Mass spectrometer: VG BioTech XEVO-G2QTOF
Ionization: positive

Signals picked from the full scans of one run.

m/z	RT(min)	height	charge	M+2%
499.196	4.89	8.0e1	-	-
509.177	4.90	2.2e2	-	-
651.213	4.90	6.4e1	-	-
630.224	4.91	9.8e1	-	-
510.179	4.92	6.0e1	-	-
649.201	4.93	1.9e2	-	-
491.163	5.05	1.1e2	-	-
509.191	5.06	2.8e2	1	-
607.152	5.07	4.8e2	-	-
509.180	5.09	3.2e2	-	-
608.141	5.09	1.2e2	-	-
491.165	5.25	9.7e1	-	-
183.082	5.28	3.4e1	-	-
495.203	5.29	4.2e1	-	-
591.154	5.30	8.7e2	-	-
475.174	5.30	4.3e2	-	-
476.184	5.30	1.4e2	-	-
512.203	5.30	6.2e1	-	-
466.187	5.31	6.4e1	-	-
592.115	5.31	3.6e1	-	-
494.189	5.32	1.9e2	-	-
593.146	5.32	1.3e2	-	-
452.175	5.33	6.7e1	-	-
592.143	5.34	1.2e2	-	-
491.164	5.48	1.3e2	-	-
482.171	5.48	6.4e1	-	-
463.187	5.48	4.2e1	-	-
499.189	5.50	1.6e2	-	-
463.176	5.50	1.4e2	1	-
429.152	5.50	9.5e1	-	-
473.172	5.50	6.4e1	-	-
527.191	5.51	1.9e3	1	4
509.180	5.51	7.9e2	-	-
482.191	5.51	1.4e2	-	-
510.200	5.54	1.2e2	-	-
486.169	5.54	4.2e1	-	-
481.183	5.57	2.4e2	-	-
529.208	5.59	1.1e2	-	-
463.168	5.59	5.9e1	-	-
510.181	5.71	2.1e2	-	-
511.205	5.71	9.0e1	-	-
491.174	5.72	1.2e2	-	-
491.165	5.73	9.0e1	-	-
465.198	5.83	2.6e2	-	-
511.195	5.85	2.7e2	-	-
483.201	5.86	2.6e3	1	4
609.165	5.86	9.7e2	-	-
610.159	5.86	3.3e2	1	-
485.217	5.87	1.9e2	-	-
493.186	5.88	3.9e2	1	-
512.209	5.88	1.0e2	-	-
611.185	5.88	8.5e1	-	-
429.164	5.88	6.7e1	-	-
485.195	5.91	9.6e1	-	-
675.222	6.24	1.1e2	-	-
674.229	6.25	1.5e2	-	-
494.187	6.28	3.5e1	-	-
509.155	6.63	1.6e2	-	-
510.165	6.63	5.5e1	-	-
527.194	6.64	9.9e2	1	-
494.193	6.64	9.4e1	-	-
241.083	6.64	7.5e1	-	-
491.190	6.65	5.6e1	-	-
509.182	6.66	4.3e2	1	-
491.169	6.67	1.0e2	-	-
475.171	7.71	1.3e2	-	-
155.085	7.71	8.4e1	-	-
493.186	7.72	9.4e2	1	-
476.177	7.72	8.1e1	-	-
429.165	7.73	7.1e1	-	-
296.123	7.73	3.2e1	-	-
511.194	7.73	1.6e3	-	-
253.081	7.74	2.4e1	-	-
476.190	7.77	5.5e1	-	-
430.181	7.77	2.1e1	-	-
109.100	10.90	8.7e1	-	-
149.931	11.11	2.7e2	-	-
147.931	11.18	2.4e2	-	-
108.904	11.26	8.0e1	-	-
106.903	11.35	6.8e1	-	-
147.930	11.38	2.3e2	-	-
149.929	11.39	1.9e2	-	-
147.933	11.46	1.6e2	-	-
149.934	11.47	1.1e2	-	-
149.935	11.77	1.3e2	-	-
147.931	11.82	1.8e2	-	-
339.345	11.90	1.1e2	-	-
106.901	11.98	6.8e1	-	-
108.900	11.98	6.7e1	-	-
147.931	12.03	2.4e2	-	-
106.905	12.10	7.2e1	-	-
147.933	12.13	1.8e2	-	-
147.932	12.30	1.6e2	-	-
108.903	12.33	9.3e1	-	-
106.906	12.35	4.2e1	-	-
108.906	12.45	7.7e1	-	-
147.932	12.48	2.1e2	-	-
149.926	12.51	7.9e1	-	-
108.901	12.52	5.8e1	-	-
149.932	12.53	3.0e2	-	-
147.931	12.63	2.3e2	-	-
149.925	12.63	3.5e1	-	-
149.931	12.75	1.9e2	-	-
147.930	12.75	1.5e2	-	-
97.970	14.03	6.0e1	-	-
97.968	14.71	4.7e1	-	-
97.969	14.94	3.9e1	-	-
